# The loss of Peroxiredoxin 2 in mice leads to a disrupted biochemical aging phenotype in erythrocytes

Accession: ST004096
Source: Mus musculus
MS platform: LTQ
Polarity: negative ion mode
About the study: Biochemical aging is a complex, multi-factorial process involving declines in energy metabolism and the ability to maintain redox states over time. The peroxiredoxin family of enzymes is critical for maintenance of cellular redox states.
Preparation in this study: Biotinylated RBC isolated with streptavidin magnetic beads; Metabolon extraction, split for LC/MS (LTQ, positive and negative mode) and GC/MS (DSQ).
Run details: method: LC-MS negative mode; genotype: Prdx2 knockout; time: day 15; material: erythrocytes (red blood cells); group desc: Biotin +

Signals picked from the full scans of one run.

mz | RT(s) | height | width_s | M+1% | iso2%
535.7 | 346 | 5.2e3 | 5 | - | -
499.1 | 346 | 4.4e3 | 5 | - | -
533.5 | 346 | 2.7e3 | 3 | - | -
694.0 | 347 | 1.3e4 | 5 | - | -
890.1 | 347 | 1.2e4 | 3 | - | -
400.5 | 347 | 9.3e3 | 9 | - | -
356.6 | 347 | 6.0e3 | 4 | - | -
415.4 | 347 | 6.0e3 | 4 | - | -
821.4 | 347 | 5.4e3 | 12 | - | -
204.3 | 347 | 5.2e3 | 27 | - | -
374.5 | 347 | 1.3e4 | 7 | - | -
300.4 | 347 | 1.1e4 | 5 | - | -
886.2 | 347 | 1.1e4 | 3 | - | -
690.5 | 347 | 9.7e3 | 4 | - | -
460.6 | 347 | 9.3e3 | 10 | - | -
464.2 | 347 | 8.0e3 | 6 | - | -
689.5 | 347 | 7.9e3 | 8 | - | -
682.1 | 347 | 7.4e3 | 10 | - | -
391.6 | 347 | 7.0e3 | 4 | - | -
676.5 | 347 | 6.7e3 | 4 | - | -
749.2 | 347 | 6.4e3 | 6 | - | -
260.1 | 347 | 5.8e3 | 11 | - | -
882.0 | 347 | 5.7e3 | 5 | - | -
491.3 | 347 | 4.6e3 | 4 | - | -
534.7 | 347 | 4.3e3 | 6 | - | -
752.6 | 347 | 3.6e3 | 2 | - | -
719.6 | 347 | 1.4e4 | 5 | - | -
556.1 | 347 | 1.4e4 | 4 | - | -
622.7 | 347 | 1.1e4 | 12 | - | -
375.3 | 347 | 1.1e4 | 5 | - | -
872.1 | 347 | 1.0e4 | 6 | - | -
209.1 | 347 | 9.6e3 | 15 | - | -
692.6 | 347 | 9.3e3 | 4 | - | -
795.7 | 347 | 8.3e3 | 6 | 65 | -
819.0 | 347 | 7.5e3 | 3 | - | -
397.3 | 347 | 7.2e3 | 8 | - | -
196.2 | 347 | 7.0e3 | 29 | - | -
794.5 | 347 | 6.8e3 | 10 | - | -
763.7 | 347 | 6.7e3 | 5 | - | -
878.9 | 347 | 4.9e3 | 3 | - | -
